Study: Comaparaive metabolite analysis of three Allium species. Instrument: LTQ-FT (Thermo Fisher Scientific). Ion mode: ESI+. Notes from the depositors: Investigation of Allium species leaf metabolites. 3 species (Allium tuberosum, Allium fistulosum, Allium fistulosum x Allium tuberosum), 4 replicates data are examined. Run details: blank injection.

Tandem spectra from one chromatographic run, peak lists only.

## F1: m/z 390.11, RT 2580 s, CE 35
TALL: 308.11, 372.23
MEDIUM: 164.20, 165.20, 279.22, 306.88, 322.01, 371.29, 375.13, 376.00
SHORT: 137.02, 269.83, 343.69, 380.49

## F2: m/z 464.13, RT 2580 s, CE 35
TALL: 195.03, 209.02
MEDIUM: 193.10, 194.05, 208.00, 210.19, 445.57
SHORT: 196.14, 207.07, 211.05, 213.02, 227.10, 446.38, 449.54

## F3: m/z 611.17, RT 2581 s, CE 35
TALL: 398.29, 449.27
MEDIUM: 397.26, 448.25, 578.25
SHORT: 195.09, 236.08, 366.21, 369.29, 399.30, 436.39, 437.32, 450.36, 579.30

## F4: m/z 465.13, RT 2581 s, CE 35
TALL: 195.10, 209.10, 210.10, 446.51, 447.32, 448.88
MEDIUM: 193.14, 193.96, 195.91, 214.03, 385.07, 424.13, 451.07, 456.02

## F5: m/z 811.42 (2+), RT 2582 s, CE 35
TALL: 736.59
MEDIUM: 679.75, 680.43, 1164.51
SHORT: 666.06, 681.08, 722.39, 737.56, 787.81, 788.54, 793.19, 794.13, 1065.42, 1165.52

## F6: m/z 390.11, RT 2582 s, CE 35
TALL: 308.06, 371.27, 372.34
MEDIUM: 164.10, 165.14, 307.29, 312.02, 318.00, 330.63, 344.10, 362.21, 375.86, 380.60
SHORT: 263.53

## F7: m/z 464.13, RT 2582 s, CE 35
TALL: 195.09, 209.08
MEDIUM: 193.19, 194.32, 207.07, 208.06, 211.11, 445.58, 446.49
SHORT: 196.12, 210.09, 423.06, 448.86, 455.36

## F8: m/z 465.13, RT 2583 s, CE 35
TALL: 195.00, 196.11, 446.44, 447.29
MEDIUM: 193.02, 209.24, 210.07, 210.97, 226.85, 373.02, 421.47, 423.82, 426.72, 433.41

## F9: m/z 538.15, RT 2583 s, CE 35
TALL: 519.32, 520.36, 521.21, 522.50
MEDIUM: 281.36, 282.30, 408.18, 469.97, 472.36, 481.15, 491.31, 492.39, 510.08, 514.57

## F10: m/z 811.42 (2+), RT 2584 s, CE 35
TALL: 736.61
MEDIUM: 680.09, 722.62, 737.54, 788.14
SHORT: 666.10, 681.01, 789.11, 793.62, 801.61, 1065.46, 1164.51, 1165.52, 1221.54

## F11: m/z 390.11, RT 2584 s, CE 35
TALL: 164.09, 308.08, 371.29
MEDIUM: 136.99, 253.40, 321.66, 322.30, 343.69, 347.11, 362.19, 372.29, 373.36, 375.83, 381.04

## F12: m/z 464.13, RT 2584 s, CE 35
TALL: 194.97, 209.07
MEDIUM: 193.08, 194.04, 208.11, 211.12, 445.38, 446.28
SHORT: 196.05, 210.11, 227.14, 418.22, 427.58, 441.70

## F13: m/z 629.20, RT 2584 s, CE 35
TALL: 356.11, 370.95, 371.99
MEDIUM: 207.19, 223.16, 268.10, 355.01, 444.78, 445.87, 593.64, 610.25, 611.32
SHORT: 415.30, 583.06

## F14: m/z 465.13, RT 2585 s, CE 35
TALL: 195.02, 446.49, 447.41
MEDIUM: 196.10, 209.08, 210.12, 211.16, 227.04, 415.37, 423.52, 424.13, 443.70, 448.98, 450.01

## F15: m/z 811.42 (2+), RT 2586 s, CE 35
TALL: 680.08, 736.62
MEDIUM: 788.12, 1164.58
SHORT: 666.09, 681.03, 722.70, 737.54, 793.16, 801.74, 1065.50, 1165.55, 1221.54, 1222.63

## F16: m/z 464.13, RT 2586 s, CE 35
TALL: 195.13
MEDIUM: 193.05, 194.11, 208.10, 209.10, 211.01
SHORT: 196.08, 207.06, 210.10, 226.94, 423.04, 445.52, 446.22, 464.06

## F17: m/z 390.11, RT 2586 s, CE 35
TALL: 307.96, 372.36
MEDIUM: 165.17, 166.28, 297.45, 298.13, 322.16, 348.93, 371.17, 374.98, 380.71
SHORT: 164.20, 346.36, 375.85

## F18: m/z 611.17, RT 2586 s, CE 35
TALL: 398.30, 449.23
MEDIUM: 397.32, 448.21, 450.32, 578.27
SHORT: 195.10, 236.14, 366.24, 368.36, 369.33, 399.34, 436.44, 437.19

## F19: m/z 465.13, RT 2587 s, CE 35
TALL: 195.08, 196.06, 209.03, 446.50, 447.51
MEDIUM: 192.99, 210.02, 211.22, 277.77, 423.48, 427.17, 436.37, 448.60, 465.05

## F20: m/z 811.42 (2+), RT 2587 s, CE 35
TALL: 736.57
MEDIUM: 680.10, 737.47, 788.12
SHORT: 666.08, 681.05, 722.69, 793.17, 801.67, 1065.57, 1164.56, 1165.54, 1221.50, 1222.49

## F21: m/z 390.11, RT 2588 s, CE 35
TALL: 297.27, 298.06, 308.08, 372.21
MEDIUM: 149.21, 224.10, 282.25, 322.09, 362.26, 371.24
SHORT: 150.02, 254.80, 346.96, 369.80

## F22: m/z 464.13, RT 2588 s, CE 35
TALL: 195.08, 208.38, 209.12
MEDIUM: 193.06, 194.04, 196.04, 207.16, 210.03, 210.94, 428.22, 445.48, 446.30
SHORT: 418.15, 422.82

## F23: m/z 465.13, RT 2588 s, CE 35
TALL: 194.55, 195.27, 209.03, 211.11, 423.76, 446.08, 446.85
MEDIUM: 196.10, 210.01, 329.60, 372.84, 420.86, 429.14, 447.51

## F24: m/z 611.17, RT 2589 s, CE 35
TALL: 398.26, 449.25
MEDIUM: 397.23, 448.22, 450.25, 578.32
SHORT: 195.17, 236.17, 366.25, 368.20, 369.19, 399.36, 436.26, 437.20

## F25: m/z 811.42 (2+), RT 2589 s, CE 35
TALL: 736.29, 736.92
MEDIUM: 666.06, 679.87, 680.55, 722.69, 737.52, 788.10, 1164.55, 1165.55
SHORT: 793.23, 794.07, 1065.46, 1221.54

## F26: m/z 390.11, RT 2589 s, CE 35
TALL: 297.99
MEDIUM: 282.09, 296.91, 308.05, 372.05
SHORT: 149.18, 150.17, 166.90, 224.19, 251.17, 281.26, 322.16, 371.31, 381.34

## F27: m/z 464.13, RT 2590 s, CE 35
TALL: 195.00, 209.09
MEDIUM: 192.99, 194.04, 208.05, 446.31
SHORT: 192.01, 207.13, 210.03, 211.13, 226.43, 227.28, 445.30, 449.10

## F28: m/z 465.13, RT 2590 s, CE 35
TALL: 195.01, 209.00, 446.36, 447.18
MEDIUM: 194.27, 196.08, 209.95, 211.01, 373.27, 415.29, 420.95, 424.01, 427.07, 448.81

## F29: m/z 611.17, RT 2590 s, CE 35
TALL: 398.22, 448.28, 449.20
MEDIUM: 195.10, 397.23, 450.31, 578.27
SHORT: 196.18, 368.24, 369.17, 399.19, 436.25, 437.27, 579.25

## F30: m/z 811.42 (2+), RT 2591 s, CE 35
TALL: 680.10, 736.36, 737.09
MEDIUM: 666.10, 680.99, 722.66, 788.08, 1164.54
SHORT: 789.03, 793.66, 1065.55, 1066.41, 1165.53, 1221.56

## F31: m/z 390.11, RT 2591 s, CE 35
TALL: 307.99, 371.44, 372.34
MEDIUM: 137.01, 164.05, 165.16, 321.87, 344.04, 346.29, 349.11, 358.56, 362.29, 374.47, 375.18

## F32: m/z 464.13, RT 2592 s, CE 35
TALL: 195.06, 209.09
MEDIUM: 193.06, 194.02, 207.27, 208.19, 210.99, 445.64, 446.49
SHORT: 190.93, 196.24, 210.13, 211.91, 227.03

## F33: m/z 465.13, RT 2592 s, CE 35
TALL: 195.06, 209.01, 423.71, 446.30, 447.31
MEDIUM: 193.06, 196.10, 210.07, 415.38, 419.30, 429.26, 433.44, 449.46, 464.77

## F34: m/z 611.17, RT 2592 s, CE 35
TALL: 398.22, 449.18
MEDIUM: 397.23, 448.21, 578.23
SHORT: 195.07, 196.12, 366.26, 369.17, 399.21, 436.29, 437.16, 450.28, 579.37

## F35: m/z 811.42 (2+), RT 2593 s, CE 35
TALL: 680.10, 736.57
MEDIUM: 737.50, 788.66, 1164.62
SHORT: 666.05, 681.12, 722.62, 787.81, 793.15, 801.78, 1065.54, 1165.57, 1221.53

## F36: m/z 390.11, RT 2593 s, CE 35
TALL: 308.07, 372.34
MEDIUM: 137.05, 165.19, 251.06, 307.32, 322.10, 344.24, 348.12, 371.35, 374.97, 376.24, 382.46, 390.22

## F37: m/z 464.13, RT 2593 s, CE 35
TALL: 195.11, 208.96
MEDIUM: 193.08, 194.20, 207.21, 208.11, 211.05, 427.92, 445.56
SHORT: 196.10, 210.02, 225.79, 422.22, 446.48

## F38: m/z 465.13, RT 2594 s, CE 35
TALL: 195.18, 196.16, 209.06, 210.11, 446.49, 447.34
MEDIUM: 194.16, 296.30, 351.20, 424.04, 427.12, 428.17, 429.11, 455.75

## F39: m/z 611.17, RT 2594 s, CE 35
TALL: 398.27, 449.22
MEDIUM: 397.28, 448.22, 578.29
SHORT: 195.11, 365.26, 366.25, 369.16, 399.26, 436.30, 437.32, 450.30, 579.28

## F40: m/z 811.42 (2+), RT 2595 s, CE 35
TALL: 736.58
MEDIUM: 680.09, 737.58, 788.18, 1164.58
SHORT: 666.57, 681.03, 722.66, 727.70, 793.23, 801.82, 1065.47, 1165.64, 1221.54

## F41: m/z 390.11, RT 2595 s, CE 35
TALL: 307.96, 372.32
MEDIUM: 137.04, 164.26, 165.24, 254.28, 322.05, 344.04, 348.59, 371.04, 375.03, 375.96
SHORT: 353.29, 368.66

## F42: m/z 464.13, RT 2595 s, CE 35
TALL: 195.13, 209.13
MEDIUM: 193.04, 194.28, 208.11, 210.14, 428.21, 445.49
SHORT: 196.06, 207.05, 210.93, 407.87, 446.37, 463.90

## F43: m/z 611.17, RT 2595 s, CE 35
TALL: 398.27, 449.22
MEDIUM: 397.27, 448.23, 450.23, 578.20
SHORT: 195.09, 236.17, 365.43, 366.24, 369.29, 399.32, 437.22, 579.31

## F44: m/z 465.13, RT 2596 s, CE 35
TALL: 195.09, 196.03, 209.05, 415.26, 446.37
MEDIUM: 192.90, 208.10, 210.13, 211.16, 390.85, 418.96, 423.83, 447.20, 449.99

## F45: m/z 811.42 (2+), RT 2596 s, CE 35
TALL: 736.62
MEDIUM: 679.81, 680.58, 737.56, 1164.56
SHORT: 666.13, 722.50, 723.13, 787.89, 788.58, 793.35, 1065.52, 1165.58, 1221.57

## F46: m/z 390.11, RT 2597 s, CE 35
TALL: 308.07, 372.54, 374.68
MEDIUM: 137.19, 163.96, 307.46, 347.43, 354.17, 360.51, 371.42, 375.92
SHORT: 165.37, 343.49, 351.28

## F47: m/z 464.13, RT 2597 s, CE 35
TALL: 195.14, 209.11
MEDIUM: 193.16, 194.21, 207.18, 208.24, 211.09, 445.60, 446.37
SHORT: 196.07, 210.19, 213.09, 227.10, 375.68

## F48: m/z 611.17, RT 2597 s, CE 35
TALL: 398.24, 449.19
MEDIUM: 397.25, 448.19, 578.30
SHORT: 195.09, 366.24, 368.33, 369.28, 399.28, 436.25, 437.27, 450.31, 593.24

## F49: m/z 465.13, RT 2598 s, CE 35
TALL: 195.21, 446.97
MEDIUM: 193.97, 196.17, 209.06, 210.23, 322.56, 415.26, 419.04, 423.32, 429.15, 455.73
SHORT: 310.21, 427.11

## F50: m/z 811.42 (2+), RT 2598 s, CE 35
TALL: 736.59
MEDIUM: 680.11, 737.50, 1164.49
SHORT: 666.14, 681.04, 722.65, 727.67, 788.21, 793.31, 801.71, 1065.47, 1165.61, 1221.56

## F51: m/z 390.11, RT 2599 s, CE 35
TALL: 308.04
MEDIUM: 137.14, 164.14, 165.13, 344.56, 371.35, 372.38, 375.09, 375.86, 380.81, 382.52
SHORT: 333.65, 347.04, 369.66

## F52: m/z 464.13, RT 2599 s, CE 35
TALL: 195.09, 209.04
MEDIUM: 193.12, 194.21, 196.00, 208.11, 211.04, 445.26, 446.26
SHORT: 192.02, 207.17, 210.03, 224.96, 432.29

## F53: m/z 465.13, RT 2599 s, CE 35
TALL: 195.12, 196.03, 208.86, 210.02, 211.11, 423.81, 446.46, 447.36
MEDIUM: 193.14, 197.17, 419.26, 429.15, 433.41, 456.46

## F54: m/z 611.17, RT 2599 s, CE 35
TALL: 398.24, 449.21
MEDIUM: 195.11, 397.26, 448.17, 450.32, 578.19
SHORT: 196.14, 366.24, 368.20, 369.16, 399.26, 436.22, 437.15

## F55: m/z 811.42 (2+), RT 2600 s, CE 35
TALL: 736.59
MEDIUM: 680.07, 737.47, 788.08, 1164.50
SHORT: 665.76, 666.48, 681.01, 722.62, 793.20, 801.64, 1065.49, 1165.55, 1221.55

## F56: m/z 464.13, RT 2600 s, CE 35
TALL: 195.10, 209.07
MEDIUM: 192.99, 194.04, 208.25, 445.51
SHORT: 192.18, 196.11, 207.03, 210.04, 211.02, 213.10, 226.99, 446.31

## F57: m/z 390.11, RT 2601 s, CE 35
TALL: 137.11, 307.97, 371.34, 372.39
MEDIUM: 164.09, 165.11, 322.03, 330.48, 346.36, 349.04, 375.08, 381.20, 382.19, 390.17

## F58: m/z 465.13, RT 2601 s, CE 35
TALL: 195.11, 196.18, 208.95, 446.33, 447.22
MEDIUM: 193.40, 194.28, 210.13, 211.03, 415.30, 423.63, 429.23, 441.67, 456.57

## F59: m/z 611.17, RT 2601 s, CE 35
TALL: 398.20, 449.20
MEDIUM: 397.23, 448.17, 578.28
SHORT: 195.11, 366.20, 368.16, 369.15, 399.33, 436.22, 437.17, 450.27, 579.35

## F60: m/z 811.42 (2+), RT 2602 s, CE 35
TALL: 680.07, 736.61
MEDIUM: 737.50, 788.13, 1164.51
SHORT: 665.81, 680.97, 722.40, 723.03, 793.29, 801.78, 1065.48, 1165.52, 1221.63

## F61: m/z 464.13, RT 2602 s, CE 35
TALL: 194.11, 195.07, 209.10
MEDIUM: 193.14, 208.12, 210.08, 211.07, 445.41
SHORT: 196.01, 207.02, 446.34, 448.41, 455.13, 464.15

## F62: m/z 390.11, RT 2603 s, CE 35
TALL: 308.05, 372.34
MEDIUM: 371.30, 381.60
SHORT: 137.08, 164.18, 165.16, 297.94, 322.14, 347.34, 354.17, 358.38, 367.20, 374.83

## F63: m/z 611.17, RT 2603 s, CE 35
TALL: 398.24, 449.22
MEDIUM: 397.23, 448.14, 578.17
SHORT: 195.06, 366.21, 368.16, 369.22, 399.24, 436.33, 437.17, 450.31, 579.36

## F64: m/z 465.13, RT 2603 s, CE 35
TALL: 195.11, 209.19, 446.35, 447.35
MEDIUM: 194.51, 196.11, 210.30, 211.12, 409.06, 415.09, 423.58, 429.04, 433.07, 449.46

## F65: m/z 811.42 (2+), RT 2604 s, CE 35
TALL: 736.59
MEDIUM: 680.07, 737.51, 1164.55
SHORT: 665.77, 666.40, 681.02, 722.65, 787.80, 788.57, 793.10, 1065.41, 1165.50, 1221.56

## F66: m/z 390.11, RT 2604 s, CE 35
TALL: 307.84, 372.36
MEDIUM: 165.19, 344.17, 371.35, 375.12, 375.77
SHORT: 136.94, 179.07, 301.18, 361.09, 362.37, 376.42, 381.44

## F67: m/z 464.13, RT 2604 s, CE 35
TALL: 195.04, 209.11
MEDIUM: 193.99, 208.06, 211.14, 445.34, 446.24
SHORT: 193.01, 196.16, 210.14, 227.08, 422.55, 428.13, 433.44

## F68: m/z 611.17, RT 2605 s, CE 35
TALL: 398.23, 449.20
MEDIUM: 397.23, 448.22, 450.22, 578.22
SHORT: 195.17, 236.24, 366.23, 369.19, 399.17, 436.26, 437.20, 579.26

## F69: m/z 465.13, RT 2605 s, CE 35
TALL: 195.09, 209.19, 446.43, 447.37
MEDIUM: 196.09, 197.21, 210.16, 211.08, 381.64, 405.87, 415.28, 423.73, 449.99, 455.52

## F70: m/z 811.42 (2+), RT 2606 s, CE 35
TALL: 736.60
MEDIUM: 679.86, 680.57, 737.59, 788.18, 1164.57
SHORT: 666.04, 722.69, 789.16, 793.22, 801.70, 1065.47, 1165.53, 1221.61

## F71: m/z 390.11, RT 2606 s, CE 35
TALL: 308.14, 371.22, 372.29
MEDIUM: 137.02, 164.24, 251.05, 307.53, 331.28, 347.35, 348.20, 353.60, 375.08, 380.90, 390.13

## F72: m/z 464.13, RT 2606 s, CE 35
TALL: 195.05, 209.04
MEDIUM: 193.11, 194.11, 196.06, 208.05, 210.04, 211.08, 226.90, 445.43, 446.36
SHORT: 207.13, 449.07, 451.46

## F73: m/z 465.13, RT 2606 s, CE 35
TALL: 194.94, 209.08, 447.32
MEDIUM: 196.10, 208.06, 210.12, 405.65, 406.57, 414.73, 415.42, 423.74, 442.06, 446.32
SHORT: 436.53

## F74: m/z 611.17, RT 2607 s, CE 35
TALL: 398.23, 449.18
MEDIUM: 397.21, 448.22, 578.23
SHORT: 195.07, 236.17, 365.19, 366.14, 369.22, 399.31, 437.17, 450.28, 579.22

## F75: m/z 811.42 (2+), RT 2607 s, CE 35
TALL: 680.10, 736.31, 737.02
MEDIUM: 666.08, 722.62, 788.11, 1164.56
SHORT: 681.07, 788.95, 793.20, 801.76, 1065.43, 1165.53, 1221.50

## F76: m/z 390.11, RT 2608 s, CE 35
TALL: 137.13, 165.00, 307.89, 371.48, 372.33
MEDIUM: 164.01, 297.60, 343.36, 349.02, 362.41, 368.17, 375.02, 381.41, 382.20

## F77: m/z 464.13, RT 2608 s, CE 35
TALL: 195.01, 209.04
MEDIUM: 193.08, 194.05, 208.12
SHORT: 191.89, 196.16, 210.01, 211.09, 226.23, 298.48, 445.36, 446.41, 454.86

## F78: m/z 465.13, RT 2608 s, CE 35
TALL: 209.07, 447.28
MEDIUM: 195.08, 196.10, 210.20, 211.12, 339.31, 381.96, 396.49, 419.31, 423.81, 434.49, 446.52, 450.09

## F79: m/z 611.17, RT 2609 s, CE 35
TALL: 398.22, 449.23
MEDIUM: 397.22, 448.17, 450.29, 578.30
SHORT: 195.10, 236.11, 366.23, 369.17, 399.22, 436.19, 437.13, 579.41

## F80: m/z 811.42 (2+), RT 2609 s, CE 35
TALL: 680.10, 736.34, 737.01
MEDIUM: 722.63, 788.21, 1164.56, 1165.56
SHORT: 665.77, 666.38, 681.09, 793.18, 1065.57, 1221.50, 1222.61

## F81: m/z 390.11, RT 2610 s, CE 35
TALL: 308.07, 371.39, 372.30
MEDIUM: 137.07, 164.00, 261.42, 307.44, 344.34, 348.34, 349.07, 366.46, 375.00, 380.62, 382.18

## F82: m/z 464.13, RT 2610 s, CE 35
TALL: 195.08, 209.04
MEDIUM: 193.05, 194.08, 208.03, 210.15, 446.37
SHORT: 196.01, 206.94, 211.07, 227.08, 428.07, 445.35, 447.25

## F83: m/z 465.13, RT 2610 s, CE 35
TALL: 195.00, 209.09, 446.36, 447.30
MEDIUM: 194.03, 196.05, 210.12, 211.02, 415.42, 419.12, 423.92, 427.17, 429.26, 448.36

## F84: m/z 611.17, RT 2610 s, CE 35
TALL: 397.23, 398.24, 449.18
MEDIUM: 448.16, 450.19, 578.31
SHORT: 195.05, 365.29, 366.21, 368.40, 369.38, 399.24, 436.27, 437.25

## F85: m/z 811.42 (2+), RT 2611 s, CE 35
TALL: 680.56, 736.31, 737.15
MEDIUM: 666.09, 679.84, 722.68, 787.88, 788.61, 1164.53, 1165.52
SHORT: 793.18, 801.76, 1065.42, 1221.59

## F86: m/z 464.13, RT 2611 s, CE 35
TALL: 195.05, 209.07
MEDIUM: 192.99, 194.07, 207.12, 208.08, 210.94, 445.37
SHORT: 196.15, 210.09, 226.92, 236.09, 422.76, 446.19

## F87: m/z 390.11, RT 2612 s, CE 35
TALL: 164.11, 308.04, 371.01, 371.94, 372.59
MEDIUM: 118.97, 165.13, 298.14, 322.05, 340.25, 347.27, 375.29, 380.43, 390.33

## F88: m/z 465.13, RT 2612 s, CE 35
TALL: 195.11, 209.08, 210.17, 423.78, 447.17
MEDIUM: 192.86, 194.05, 196.12, 211.06, 429.20, 444.68, 446.25, 448.45, 450.00

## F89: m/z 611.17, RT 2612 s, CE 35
TALL: 398.21, 448.27, 449.21
MEDIUM: 195.09, 397.23, 450.19, 578.32
SHORT: 236.08, 365.20, 366.24, 369.14, 399.21, 436.18, 437.16

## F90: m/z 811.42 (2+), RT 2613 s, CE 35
TALL: 736.60
MEDIUM: 680.10, 737.49, 788.10, 1164.52
SHORT: 665.79, 666.50, 681.00, 722.63, 793.25, 801.67, 1065.45, 1165.52, 1221.54

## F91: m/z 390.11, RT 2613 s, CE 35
TALL: 308.10, 372.17
MEDIUM: 298.14, 321.85, 369.61, 371.16, 375.95
SHORT: 221.14, 245.95, 269.19, 344.30, 367.84, 374.23, 382.24
